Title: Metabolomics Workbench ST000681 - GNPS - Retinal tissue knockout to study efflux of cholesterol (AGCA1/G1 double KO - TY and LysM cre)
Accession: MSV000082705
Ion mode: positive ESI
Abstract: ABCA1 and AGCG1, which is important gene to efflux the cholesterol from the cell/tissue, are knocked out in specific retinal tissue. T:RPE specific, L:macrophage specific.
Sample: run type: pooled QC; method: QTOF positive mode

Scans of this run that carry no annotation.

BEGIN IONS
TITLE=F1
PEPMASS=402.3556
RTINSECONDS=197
111.044 2
129.056 5
147.064 4
156.137 6
174.149 19
179.105 3
241.180 3
259.192 6
269.246 14
301.145 3
330.248 6
340.356 3
351.238 10
354.349 4
367.322 13
368.283 56
371.162 5
371.197 17
371.243 8
371.309 16
371.379 2
385.332 17
402.359 100
END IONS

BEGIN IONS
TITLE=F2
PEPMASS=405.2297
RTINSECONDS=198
174.148 10
269.247 13
323.226 4
341.236 23
359.246 8
367.323 7
368.285 20
371.202 4
371.311 6
385.330 20
402.357 100
405.228 34
END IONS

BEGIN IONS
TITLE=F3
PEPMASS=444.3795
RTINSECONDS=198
59.063 86
203.127 7
269.245 10
323.220 6
324.231 6
341.234 69
342.239 33
359.247 22
360.247 12
367.326 8
368.293 17
371.318 6
377.334 8
383.279 8
384.247 8
385.331 19
402.251 6
402.359 94
405.230 74
405.289 21
405.329 36
405.367 9
405.421 80
409.362 9
423.246 11
427.333 6
427.381 11
444.379 100
END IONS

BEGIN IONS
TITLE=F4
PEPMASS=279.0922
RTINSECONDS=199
121.028 7
149.023 100
205.086 17
END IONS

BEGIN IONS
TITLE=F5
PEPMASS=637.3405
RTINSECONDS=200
149.022 19
165.032 2
167.034 2
279.161 2
297.127 1
301.140 26
353.188 7
391.286 11
393.082 1
469.135 1
525.208 2
579.291 3
579.368 1
581.280 11
637.333 100
END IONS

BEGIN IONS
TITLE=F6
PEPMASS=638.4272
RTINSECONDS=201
147.117 4
149.024 12
165.029 16
241.061 8
279.157 8
297.125 13
301.143 65
337.022 9
353.187 67
354.197 9
391.287 35
393.088 13
469.128 6
525.209 31
579.294 9
579.340 7
579.395 5
579.540 5
581.279 100
582.283 17
638.428 11
END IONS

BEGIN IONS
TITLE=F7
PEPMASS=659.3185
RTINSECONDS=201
353.187 6
581.277 13
637.323 100
654.340 12
659.309 41
END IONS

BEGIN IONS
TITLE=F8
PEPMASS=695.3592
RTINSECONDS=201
59.062 17
581.277 10
637.323 92
654.345 9
659.313 100
END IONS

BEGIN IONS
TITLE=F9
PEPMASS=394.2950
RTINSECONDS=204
149.025 6
150.028 14
151.027 14
152.034 4
163.075 7
195.123 14
301.143 6
302.146 13
303.135 7
343.183 13
368.272 8
368.381 5
377.323 6
385.184 4
385.228 8
385.280 6
385.333 100
394.291 13
END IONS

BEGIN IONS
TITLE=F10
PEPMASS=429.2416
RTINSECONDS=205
301.140 5
385.331 100
403.342 37
413.269 89
429.242 12
END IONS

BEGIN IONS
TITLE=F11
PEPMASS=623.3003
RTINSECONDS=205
59.062 28
385.333 42
403.347 24
413.270 54
429.230 4
429.251 7
429.320 6
429.371 4
436.344 7
449.343 83
464.377 16
478.310 6
478.393 100
623.302 76
END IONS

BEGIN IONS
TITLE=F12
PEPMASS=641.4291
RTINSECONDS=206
59.065 6
219.174 100
301.147 11
363.259 9
385.332 34
403.347 22
413.267 23
429.250 5
449.338 62
449.383 5
464.368 7
478.241 5
478.386 88
623.302 84
623.386 11
623.433 14
623.473 6
641.437 43
END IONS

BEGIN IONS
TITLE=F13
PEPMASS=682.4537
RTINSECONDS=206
59.063 9
119.086 5
133.066 5
219.174 100
301.145 6
385.332 15
403.351 10
413.267 18
429.186 6
429.241 4
449.340 36
464.387 6
478.392 52
623.306 50
641.428 24
641.457 10
665.335 9
END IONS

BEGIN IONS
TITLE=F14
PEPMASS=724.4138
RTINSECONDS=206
88.113 6
219.175 8
301.142 31
413.268 100
449.336 6
478.391 10
623.301 14
641.428 9
682.453 6
691.420 18
END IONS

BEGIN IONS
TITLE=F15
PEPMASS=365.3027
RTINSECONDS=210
59.063 10
149.024 11
151.096 4
152.101 4
157.105 5
219.059 5
254.151 9
273.167 100
279.096 13
282.156 6
292.978 6
317.116 57
317.175 8
317.281 5
320.288 8
337.113 9
337.139 8
337.216 61
337.315 5
END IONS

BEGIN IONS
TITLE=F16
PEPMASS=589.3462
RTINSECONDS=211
59.062 51
119.084 4
133.065 5
263.126 4
307.114 6
363.174 6
397.204 11
411.182 5
475.302 7
492.341 5
492.419 6
531.275 100
531.433 4
END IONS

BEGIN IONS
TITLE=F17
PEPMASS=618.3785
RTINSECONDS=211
88.113 6
397.199 4
531.275 42
589.326 100
618.376 22
END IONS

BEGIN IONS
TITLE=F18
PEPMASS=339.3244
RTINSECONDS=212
59.062 14
60.083 14
149.023 100
261.109 12
274.967 4
309.140 6
309.188 4
END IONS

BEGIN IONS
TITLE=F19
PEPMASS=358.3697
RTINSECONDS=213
149.024 5
167.087 1
175.134 3
209.075 1
247.057 1
261.130 2
274.977 4
292.986 6
309.225 5
309.273 1
314.341 2
319.295 1
337.224 13
337.308 2
339.165 2
339.225 2
339.288 2
339.329 2
340.358 3
341.097 19
341.165 1
341.298 2
354.156 1
354.245 5
354.284 4
354.324 2
354.345 2
358.368 100
END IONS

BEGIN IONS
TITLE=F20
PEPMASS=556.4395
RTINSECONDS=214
119.087 4
133.065 5
133.089 5
149.023 55
177.091 35
198.988 3
203.128 4
225.112 4
231.159 5
251.094 6
269.100 7
279.157 11
371.224 10
391.285 46
405.287 6
405.375 5
423.264 4
440.305 84
440.401 4
521.385 9
556.434 100
END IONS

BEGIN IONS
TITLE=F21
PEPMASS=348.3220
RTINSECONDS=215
275.276 6
293.194 41
293.283 9
310.195 6
310.233 14
310.311 100
313.276 7
331.004 7
331.288 8
348.325 42
END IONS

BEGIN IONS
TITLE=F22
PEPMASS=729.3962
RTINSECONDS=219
301.141 30
391.283 10
413.266 100
691.416 28
729.397 25
END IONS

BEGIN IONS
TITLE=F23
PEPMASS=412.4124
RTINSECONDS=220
267.268 5
312.327 11
341.307 24
359.316 19
381.299 100
395.275 4
395.394 5
END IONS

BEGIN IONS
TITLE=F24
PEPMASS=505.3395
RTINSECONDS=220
59.063 34
311.295 6
312.329 9
341.304 21
359.322 10
381.299 59
395.260 5
395.390 13
412.285 10
447.289 43
464.308 14
464.375 5
478.392 100
505.344 42
END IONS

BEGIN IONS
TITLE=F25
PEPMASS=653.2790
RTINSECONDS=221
163.110 4
220.178 3
267.261 3
312.331 4
328.298 3
341.300 14
359.317 10
369.180 3
381.296 46
395.260 5
395.382 7
412.299 7
447.287 26
464.306 5
464.324 8
476.856 3
478.392 66
505.342 44
505.415 5
524.195 4
541.159 8
580.261 9
597.221 23
636.281 3
636.324 42
653.286 100
END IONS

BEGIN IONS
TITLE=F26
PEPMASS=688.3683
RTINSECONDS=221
541.158 11
597.217 30
653.284 100
670.313 17
END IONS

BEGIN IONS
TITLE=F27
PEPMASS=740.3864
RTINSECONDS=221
88.113 8
392.291 5
541.157 10
597.224 25
653.282 100
670.315 19
688.527 6
740.394 55
END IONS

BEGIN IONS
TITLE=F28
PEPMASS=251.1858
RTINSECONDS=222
57.033 5
59.052 97
121.029 38
149.024 100
149.060 29
251.184 43
END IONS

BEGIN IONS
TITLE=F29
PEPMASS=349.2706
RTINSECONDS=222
59.062 5
71.062 6
149.022 13
149.132 7
175.135 7
193.092 5
249.124 5
251.179 5
251.197 6
279.094 9
286.890 4
309.137 6
309.167 7
309.192 7
309.208 11
309.237 11
309.274 26
309.302 6
314.287 5
320.293 5
332.266 3
337.101 5
337.183 3
337.222 39
337.251 13
337.280 6
337.333 3
349.271 100
END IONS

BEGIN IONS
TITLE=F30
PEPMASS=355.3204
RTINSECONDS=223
59.051 5
59.065 7
251.084 5
251.190 8
279.096 8
309.125 11
309.234 4
309.281 14
320.305 8
331.675 4
337.135 7
337.217 28
337.253 11
349.198 5
349.225 4
349.274 100
349.321 15
349.336 7
END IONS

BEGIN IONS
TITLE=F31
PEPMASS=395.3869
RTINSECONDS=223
59.061 8
123.113 8
127.110 7
205.191 5
241.116 10
279.091 24
279.111 12
309.285 16
337.202 27
337.232 10
337.335 7
349.050 5
349.232 18
349.270 57
349.336 29
349.961 5
355.122 7
355.176 5
355.247 10
355.297 6
366.184 7
366.205 5
366.233 13
366.261 100
366.305 11
366.342 19
378.328 7
395.386 22
END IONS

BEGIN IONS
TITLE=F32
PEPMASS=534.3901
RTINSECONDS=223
88.113 10
187.004 6
195.123 6
196.124 6
219.057 4
279.097 34
309.264 12
309.296 7
321.294 29
323.293 5
337.211 22
338.336 15
349.269 62
349.325 17
349.349 6
355.278 23
355.331 11
363.338 6
366.217 8
366.263 100
395.215 10
395.237 9
395.247 9
395.301 52
395.352 10
395.387 36
END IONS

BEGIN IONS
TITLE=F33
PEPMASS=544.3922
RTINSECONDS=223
88.114 27
151.144 15
279.105 41
279.155 14
306.201 11
309.307 17
337.206 15
337.227 15
349.248 39
349.271 100
349.335 30
366.138 12
366.212 44
366.255 60
366.276 32
377.322 13
395.205 19
395.237 19
395.265 16
395.296 13
395.339 19
395.374 24
395.403 26
441.315 10
462.314 10
534.358 43
534.406 45
544.388 83
END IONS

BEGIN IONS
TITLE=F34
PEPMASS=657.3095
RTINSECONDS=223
59.062 4
191.180 5
279.100 8
337.209 5
349.272 28
349.339 4
350.961 4
355.276 4
355.305 4
363.321 4
366.138 5
366.159 4
366.266 32
395.242 8
395.372 4
395.403 10
517.338 4
534.298 7
534.391 6
534.403 5
534.441 9
534.488 4
544.346 5
544.372 13
544.391 21
544.434 11
544.471 5
657.314 100
END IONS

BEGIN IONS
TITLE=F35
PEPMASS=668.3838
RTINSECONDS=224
177.091 25
337.217 6
349.271 7
353.187 5
366.260 13
395.385 4
397.290 8
483.365 6
534.367 11
544.373 9
544.398 13
595.293 12
651.358 84
657.305 100
657.421 16
657.509 6
658.305 27
658.330 10
658.429 10
658.492 65
END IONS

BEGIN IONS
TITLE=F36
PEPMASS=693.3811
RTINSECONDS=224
59.062 12
177.089 9
301.137 7
302.144 6
303.150 5
349.293 4
353.185 9
366.256 5
366.337 4
413.273 7
414.272 12
415.270 9
544.399 10
595.287 5
595.320 5
651.356 100
657.281 8
657.308 33
657.332 14
657.366 5
658.318 19
658.485 21
658.509 16
668.367 12
668.393 5
693.379 51
END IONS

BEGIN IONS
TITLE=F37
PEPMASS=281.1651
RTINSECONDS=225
121.029 7
122.032 5
123.035 6
149.022 65
150.025 88
151.027 100
205.085 4
207.089 12
END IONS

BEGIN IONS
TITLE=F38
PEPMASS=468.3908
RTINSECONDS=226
283.178 10
401.222 6
440.291 6
449.339 100
457.309 5
457.331 5
457.358 10
468.396 13
END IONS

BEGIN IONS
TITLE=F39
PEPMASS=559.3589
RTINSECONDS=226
59.063 4
283.178 8
397.296 3
401.220 5
440.289 4
440.347 2
449.335 53
451.360 3
457.297 8
457.349 10
468.286 3
468.317 10
468.350 2
468.388 16
559.362 100
END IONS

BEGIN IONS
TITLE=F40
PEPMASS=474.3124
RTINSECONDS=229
301.139 6
310.313 7
319.301 4
336.325 10
362.189 5
413.266 100
454.304 21
474.310 10
END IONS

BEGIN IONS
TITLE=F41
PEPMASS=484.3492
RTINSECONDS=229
301.141 6
336.337 4
362.188 10
413.267 100
418.248 8
454.307 15
467.320 12
474.269 13
474.318 18
474.396 7
484.348 41
END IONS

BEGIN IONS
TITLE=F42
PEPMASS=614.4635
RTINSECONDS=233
133.062 5
171.138 4
177.091 44
239.241 6
294.202 4
311.298 25
335.294 4
385.298 31
402.219 6
402.322 97
415.226 5
464.322 4
464.360 8
464.385 9
464.413 5
614.462 100
END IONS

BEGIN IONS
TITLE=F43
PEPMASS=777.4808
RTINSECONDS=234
163.113 10
179.106 23
217.157 15
219.174 100
223.063 14
285.015 9
299.061 15
303.020 10
355.068 71
359.026 20
371.104 99
373.079 12
429.090 22
445.120 29
524.276 31
592.264 12
614.448 9
614.483 10
628.194 79
628.464 8
628.496 12
648.326 62
650.470 41
650.556 6
686.390 10
704.377 8
704.414 6
777.484 92
END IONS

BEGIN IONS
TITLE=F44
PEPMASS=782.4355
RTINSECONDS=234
163.113 5
179.105 9
217.158 8
219.174 54
260.166 3
306.109 4
346.178 4
355.073 19
359.033 3
371.100 20
373.079 3
413.261 4
429.091 6
445.124 6
468.204 5
524.276 21
536.204 4
592.275 12
628.196 30
630.318 6
630.349 3
648.326 37
650.438 3
650.477 9
686.379 5
777.483 65
777.589 6
782.428 100
END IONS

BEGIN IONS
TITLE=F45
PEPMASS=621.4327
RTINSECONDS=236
59.062 12
301.141 60
302.146 71
429.304 11
545.391 4
563.374 100
580.300 24
580.401 73
580.468 9
580.523 14
580.548 10
END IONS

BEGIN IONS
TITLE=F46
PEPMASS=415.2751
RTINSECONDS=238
119.085 15
312.327 100
319.255 5
336.324 7
373.332 6
390.263 12
390.353 4
415.273 85
END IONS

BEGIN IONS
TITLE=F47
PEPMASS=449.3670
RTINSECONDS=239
59.063 98
297.279 22
415.275 6
430.390 100
END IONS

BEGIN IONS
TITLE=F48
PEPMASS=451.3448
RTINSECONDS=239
59.062 12
297.278 13
430.389 62
449.336 100
451.351 9
END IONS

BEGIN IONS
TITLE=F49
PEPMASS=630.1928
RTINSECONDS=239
297.281 9
373.096 5
430.387 62
449.337 100
451.353 15
END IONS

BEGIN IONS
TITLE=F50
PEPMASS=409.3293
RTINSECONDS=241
149.022 92
150.026 38
167.033 14
168.037 7
195.120 4
280.163 6
303.304 7
321.315 13
338.218 7
338.341 100
369.190 5
369.298 10
369.335 6
369.355 5
369.387 5
392.289 33
409.330 93
END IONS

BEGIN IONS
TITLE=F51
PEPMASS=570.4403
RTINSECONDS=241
133.065 7
177.090 77
338.341 16
369.340 4
371.211 12
385.298 11
392.287 16
403.299 8
409.331 40
517.448 3
537.294 4
537.378 45
537.426 10
553.418 5
570.439 100
END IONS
